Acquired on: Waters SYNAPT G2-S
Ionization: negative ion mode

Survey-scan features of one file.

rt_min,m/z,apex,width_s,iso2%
5.58,331.117,2.9e2,248,-
5.58,410.149,2.8e2,364,-
5.58,383.137,2.4e2,15,-
5.58,471.314,2.3e2,32,-
5.58,429.141,1.9e2,18,-
5.58,286.145,1.7e2,26,-
5.58,295.119,1.7e2,40,-
5.58,160.901,1.6e2,32,-
5.63,299.184,2.2e2,73,-
5.63,223.139,2.1e2,26,-
5.63,131.003,2.0e2,29,-
5.63,395.230,2.0e2,34,-
5.63,208.030,1.9e2,26,-
5.63,209.161,1.8e2,18,-
5.68,655.386,2.2e2,43,-
5.68,377.151,2.1e2,99,-
5.68,401.113,2.1e2,35,-
5.68,394.166,2.1e2,20,-
5.68,241.220,1.9e2,34,-
5.68,520.356,1.7e2,15,-
5.73,295.176,2.9e2,168,-
5.73,263.168,2.4e2,32,-
5.73,367.149,2.2e2,87,-
5.73,228.164,1.8e2,23,-
5.73,367.277,1.6e2,58,-
5.78,267.160,2.5e2,113,-
5.78,187.049,2.0e2,29,-
5.78,455.229,1.8e2,49,-
5.78,349.234,1.7e2,14,-
5.78,572.315,1.6e2,20,-
5.86,201.119,3.9e2,87,-
5.86,425.348,3.9e2,236,-
5.86,612.276,2.9e2,305,-
5.86,354.206,2.1e2,29,-
5.86,211.140,2.1e2,96,-
5.86,367.205,2.0e2,52,-
5.86,395.242,2.0e2,38,-
5.86,352.912,1.8e2,23,-
5.91,391.239,3.9e2,81,-
5.91,365.226,2.8e2,353,-
5.91,397.146,2.2e2,41,-
5.91,134.058,2.0e2,113,-
5.91,299.147,1.9e2,98,-
5.91,423.147,1.8e2,23,-
5.91,369.164,1.8e2,40,-
5.91,1032.498,1.6e2,26,-
5.91,200.970,1.3e2,26,-
5.96,323.162,2.7e2,171,-
5.96,162.902,2.3e2,119,-
5.96,243.182,2.1e2,84,-
5.96,167.116,1.9e2,23,-
6.01,152.988,3.3e2,107,-
6.01,231.936,2.8e2,154,-
6.01,695.271,2.2e2,47,-
6.01,274.981,2.2e2,49,-
6.01,253.084,2.0e2,35,-
6.01,102.968,2.0e2,122,-
6.01,245.087,2.0e2,26,-
6.01,513.286,1.7e2,41,-
6.01,84.950,1.6e2,38,-
6.06,115.000,2.7e2,104,-
6.06,313.101,2.3e2,61,-
6.06,257.214,2.2e2,55,-
6.06,473.292,1.8e2,18,-
6.11,505.310,3.4e2,101,-
6.11,510.286,3.0e2,61,-
6.11,253.146,2.9e2,159,-
6.11,294.134,2.5e2,90,-
6.11,209.054,2.5e2,40,-
6.11,176.967,2.2e2,32,-
6.11,239.069,2.1e2,32,-
6.11,166.041,2.0e2,133,-
6.11,93.058,1.7e2,49,-
6.11,655.397,1.6e2,26,-
6.11,455.125,1.5e2,38,-
6.16,257.045,3.7e2,26,-
6.16,817.451,2.3e2,90,-
6.16,212.916,2.3e2,142,-
6.16,514.297,2.1e2,87,-
6.16,310.145,2.0e2,96,-
6.16,379.170,1.8e2,35,-
6.16,287.150,1.8e2,15,-
6.16,295.189,1.7e2,35,-
6.16,144.992,1.6e2,26,-
6.16,648.331,1.6e2,32,-
6.21,290.140,2.4e2,87,-
6.21,491.318,2.4e2,55,-
6.21,600.347,2.3e2,47,-
6.21,249.035,2.3e2,78,-
6.21,269.177,2.1e2,17,-
6.21,223.104,1.7e2,50,-
6.26,357.156,3.5e2,227,-
6.26,394.163,3.1e2,417,-
6.26,181.060,2.1e2,61,-
6.26,263.169,2.0e2,17,-
6.26,197.162,1.9e2,20,-
6.26,114.947,1.8e2,87,-
6.26,197.026,1.7e2,32,-
6.26,159.903,1.7e2,35,-
6.26,237.048,1.6e2,20,-
6.34,383.342,3.3e2,302,-
6.34,600.341,2.8e2,248,-
6.34,251.097,2.6e2,245,-
6.34,398.219,2.5e2,96,-
6.34,100.938,2.3e2,55,-
6.34,351.244,2.0e2,35,-
6.34,118.977,1.9e2,17,-
6.34,411.334,1.6e2,17,-
6.39,208.993,2.8e2,315,-
6.39,131.023,2.8e2,107,-
6.39,223.138,2.4e2,35,-
6.39,301.164,2.3e2,23,-
6.39,354.137,2.1e2,26,-
6.39,253.112,1.8e2,44,-
6.44,354.142,3.9e2,142,-
6.44,323.218,2.9e2,90,-
6.44,354.195,2.8e2,104,-
6.44,691.493,2.6e2,26,-
6.44,154.024,2.2e2,15,-
6.44,695.273,1.8e2,26,-
6.44,117.931,1.6e2,35,-
6.44,545.288,1.4e2,32,-
6.49,258.052,3.2e2,43,-
6.49,357.150,3.0e2,67,-
6.49,282.251,2.8e2,261,-
6.49,237.082,2.6e2,267,-
6.49,489.282,2.4e2,55,-
6.49,251.019,2.2e2,46,-
6.49,84.950,2.1e2,15,-
6.49,209.089,2.0e2,84,-
6.49,269.250,1.5e2,21,-
6.54,239.072,2.9e2,70,-
6.54,228.164,2.8e2,26,-
6.54,395.244,2.6e2,26,-
6.54,492.967,2.4e2,29,-
6.54,503.294,2.2e2,26,-
6.54,660.358,2.1e2,64,-
6.54,337.232,2.0e2,66,-
6.54,338.202,1.8e2,41,-
6.54,329.190,1.6e2,35,-
6.59,806.360,2.6e2,29,-
6.59,485.257,2.5e2,326,-
6.59,293.210,2.5e2,26,-
6.59,337.164,2.4e2,44,-
6.59,655.380,2.4e2,66,-
6.59,395.305,2.2e2,64,-
6.59,208.031,1.9e2,58,-
6.59,378.147,1.8e2,38,-
6.65,287.068,3.3e2,43,-
6.65,337.179,2.9e2,46,-
6.65,129.986,2.6e2,183,-
6.65,357.162,2.5e2,32,-
6.65,432.184,2.4e2,87,-
6.65,200.970,2.3e2,52,-
6.65,267.125,2.2e2,157,-
6.65,241.111,1.5e2,18,-
6.70,361.156,3.8e2,244,-
6.70,295.177,3.0e2,119,-
6.70,151.049,2.8e2,244,-
6.70,310.927,2.4e2,222,-
6.70,113.937,2.1e2,49,-
6.70,726.338,2.1e2,84,-
6.75,313.100,2.8e2,226,-
6.75,274.981,2.8e2,58,-
6.75,298.129,2.5e2,46,-
6.75,287.185,2.3e2,125,-
6.75,186.121,2.1e2,72,-
6.75,285.243,2.0e2,46,-
6.75,474.266,2.0e2,73,-
6.75,614.358,1.8e2,50,-
6.75,441.184,1.8e2,41,-
6.75,159.075,1.7e2,26,-
6.75,377.149,1.4e2,41,-
6.82,383.135,2.3e2,148,-
6.82,367.277,2.0e2,47,-
6.82,261.039,2.0e2,32,-
6.82,243.200,1.9e2,35,-
6.82,179.043,1.7e2,46,-
6.88,510.287,3.2e2,136,-
6.88,281.104,2.0e2,32,-
6.93,439.363,3.3e2,145,-
6.93,239.096,2.6e2,46,-
6.93,471.312,2.6e2,23,-
6.93,171.991,2.5e2,122,-
6.93,349.233,2.1e2,75,-
6.93,367.206,2.1e2,104,-
6.93,498.285,1.8e2,23,-
6.98,492.342,3.6e2,37,-
6.98,365.189,2.6e2,47,-
6.98,225.154,2.6e2,15,-
6.98,263.168,2.4e2,61,-
6.98,118.977,2.4e2,20,-
6.98,243.163,2.2e2,24,-
6.98,253.084,2.2e2,55,-
6.98,397.150,2.1e2,15,-
6.98,145.060,1.8e2,26,-
6.98,572.314,1.8e2,21,-
6.98,489.276,1.8e2,23,-
6.98,327.250,1.8e2,29,-
6.98,196.908,1.7e2,49,-
6.98,156.990,1.7e2,26,-
6.98,367.149,1.7e2,35,-
7.03,473.285,3.6e2,128,-
7.03,323.119,3.1e2,139,-
7.03,479.352,2.0e2,79,-
7.03,269.139,2.0e2,35,-
7.03,162.902,2.0e2,44,-
7.03,951.600,1.6e2,29,-
7.03,327.260,1.6e2,29,-
7.08,463.288,2.7e2,151,-
7.08,285.132,2.7e2,38,-
7.08,223.138,2.4e2,87,-
7.08,124.051,2.3e2,157,-
7.08,429.135,2.1e2,87,-
7.08,241.111,2.0e2,44,-
7.08,295.156,1.9e2,18,-
7.08,409.233,1.6e2,35,-
7.08,84.950,1.5e2,26,-
7.08,968.587,1.4e2,32,-
7.13,485.256,2.5e2,23,-
7.13,179.045,2.2e2,26,-
7.13,570.315,2.1e2,81,-
7.13,655.382,2.0e2,55,-
7.13,435.261,1.8e2,32,-
7.13,641.385,1.8e2,49,-
7.13,131.003,1.7e2,61,-
7.18,291.077,2.5e2,87,-
7.18,485.326,2.5e2,58,-
7.18,281.139,2.5e2,38,-
7.18,398.221,2.4e2,44,-
7.18,210.047,1.8e2,87,-
7.18,255.161,1.6e2,35,-
7.23,152.044,3.2e2,226,-
7.23,557.304,3.1e2,72,-
7.23,533.360,2.9e2,98,-
7.23,199.032,2.8e2,136,-
7.23,153.982,2.4e2,14,-
7.23,310.145,2.3e2,26,-
7.23,267.234,2.2e2,55,-
7.23,283.155,2.1e2,32,-
7.23,1032.493,2.0e2,55,-
7.23,295.183,2.0e2,63,-
7.31,351.177,3.2e2,178,-
7.31,641.336,2.4e2,119,-
7.31,93.057,2.1e2,197,-
7.31,293.211,1.9e2,29,-
7.31,341.265,1.7e2,32,-
7.36,226.805,3.8e2,222,-
7.36,515.305,3.6e2,99,-
7.36,258.054,3.4e2,321,-
7.36,143.998,2.3e2,186,-
7.36,514.301,2.3e2,15,-
7.36,223.103,2.2e2,110,-
7.36,131.023,2.2e2,124,-
7.36,695.270,1.9e2,44,-
7.36,469.139,1.6e2,20,-
7.41,433.172,2.8e2,238,-
7.41,209.087,2.7e2,29,-
7.41,239.070,2.7e2,119,-
7.41,333.202,2.0e2,40,-
7.41,160.984,1.9e2,50,-
7.41,726.338,1.8e2,12,-
7.41,552.470,1.8e2,64,-
7.46,229.093,2.4e2,154,-
7.46,267.198,2.1e2,46,-
7.46,329.193,2.0e2,41,-
7.46,1018.575,1.8e2,41,-
7.46,469.264,1.6e2,18,-
7.46,319.189,1.6e2,29,-
7.51,505.316,3.7e2,49,-
7.51,249.152,3.1e2,41,-
7.51,267.089,2.5e2,55,-
7.51,197.161,2.4e2,49,-
7.51,235.068,1.9e2,46,-
7.51,305.173,1.7e2,29,-
7.51,181.019,1.5e2,29,-
7.56,357.161,2.7e2,26,-
7.56,640.410,2.6e2,130,-
7.56,212.916,2.5e2,81,-
7.56,144.992,2.4e2,67,-
7.56,173.039,1.8e2,53,-
7.56,239.033,1.4e2,32,-
7.61,128.939,3.0e2,166,-
7.61,187.048,2.6e2,248,-
7.61,223.990,2.4e2,26,-
7.61,354.210,2.2e2,70,-
7.61,683.377,2.1e2,127,-
7.61,93.046,1.9e2,69,-
7.61,413.222,1.8e2,38,-
7.61,327.214,1.7e2,23,-
7.61,565.290,1.6e2,63,-
7.66,361.158,3.4e2,58,-
7.66,325.160,2.9e2,29,-
7.66,222.045,2.4e2,151,-
7.66,299.185,2.3e2,26,-
7.66,286.144,2.2e2,128,-
7.66,236.912,1.8e2,55,-
7.66,269.175,1.7e2,23,-
7.66,429.139,1.7e2,29,-
7.66,378.148,1.6e2,32,-
7.71,267.145,3.0e2,23,-
7.71,395.249,2.8e2,344,-
7.71,173.126,2.6e2,23,-
7.71,208.031,2.2e2,90,-
7.71,365.150,1.9e2,43,-
7.71,379.206,1.6e2,38,-
7.71,705.500,1.6e2,44,-
7.79,1064.568,3.8e2,23,-
7.79,151.049,2.8e2,47,-
7.79,229.148,2.7e2,163,-
7.79,588.442,2.4e2,58,-
7.79,599.344,2.2e2,61,-
7.79,183.110,1.6e2,17,-
7.79,319.224,1.6e2,37,-
7.84,424.162,3.0e2,171,-
7.84,290.139,2.8e2,87,-
7.84,298.127,2.8e2,38,-
7.84,153.982,2.6e2,110,-
7.84,156.990,2.3e2,40,-
7.84,397.357,2.0e2,32,-
7.84,505.332,1.9e2,99,-
7.84,488.286,1.8e2,14,-
7.84,239.097,1.8e2,35,-
7.84,349.235,1.8e2,32,-
7.84,134.057,1.7e2,52,-
7.84,964.574,1.7e2,20,-
7.84,176.968,1.5e2,38,-
7.89,585.331,3.4e2,125,-
7.89,788.908,2.8e2,40,-
7.89,641.337,2.6e2,52,-
7.89,951.596,2.2e2,61,-
7.89,401.111,2.2e2,98,-
7.89,772.430,2.1e2,26,-
7.89,187.141,1.7e2,26,-
7.89,473.293,1.7e2,26,-
7.94,466.291,3.3e2,29,-
7.94,598.469,3.1e2,110,-
7.94,237.081,2.3e2,58,-
7.94,227.170,2.1e2,79,-
7.94,237.113,1.9e2,41,-
7.94,235.929,1.9e2,58,-
7.99,384.924,2.8e2,140,-
7.99,145.060,2.7e2,87,-
7.99,295.154,2.2e2,47,-
7.99,238.935,1.9e2,78,-
7.99,197.088,1.8e2,26,-
7.99,455.230,1.7e2,43,-
7.99,378.907,1.6e2,52,-
8.04,353.155,3.2e2,142,-
8.04,243.200,2.2e2,15,-
8.04,159.903,2.2e2,12,-
8.04,387.276,2.1e2,128,-
8.04,336.222,1.9e2,20,-
8.04,323.146,1.8e2,44,-
8.04,243.971,1.6e2,12,-
8.04,641.385,1.6e2,49,-
8.09,724.464,3.6e2,43,-
8.09,225.154,3.4e2,119,-
8.09,313.198,3.2e2,64,-
8.09,86.998,2.9e2,44,-
8.09,274.982,2.7e2,58,-
8.09,505.315,2.6e2,35,-
8.09,265.110,2.1e2,32,-
8.09,212.984,1.9e2,32,-
8.09,275.167,1.9e2,26,-
8.09,196.990,1.7e2,29,-
8.09,467.285,1.6e2,26,-
8.14,218.987,2.7e2,238,-
8.14,186.120,2.6e2,58,-
8.14,612.276,2.4e2,66,-
8.14,202.035,2.3e2,157,-
8.14,184.033,2.1e2,49,-
8.14,293.210,2.1e2,17,-
8.14,283.155,2.1e2,23,-
8.14,469.265,2.0e2,55,-
8.14,267.234,1.8e2,26,-
8.14,285.133,1.5e2,18,-
8.19,257.214,2.4e2,23,-
8.19,308.146,2.0e2,26,-
8.19,113.937,2.0e2,49,-
8.19,206.015,1.9e2,46,-
8.19,185.089,1.7e2,66,-
8.19,620.976,1.6e2,29,-
8.19,195.037,1.6e2,35,-
8.27,337.178,2.8e2,116,-
8.27,254.044,2.8e2,55,-
8.27,327.251,2.6e2,63,-
8.27,738.437,2.5e2,55,-
8.27,313.174,2.5e2,46,-
8.27,655.380,2.4e2,17,-
8.27,299.147,1.4e2,23,-
8.27,627.370,1.3e2,29,-
8.32,453.375,3.5e2,152,-
8.32,295.173,2.4e2,102,-
8.32,114.947,2.3e2,70,-
8.32,391.239,2.0e2,41,-
8.32,224.060,1.9e2,67,-
8.37,385.184,3.7e2,145,-
8.37,686.385,3.0e2,248,-
8.37,299.185,2.6e2,44,-
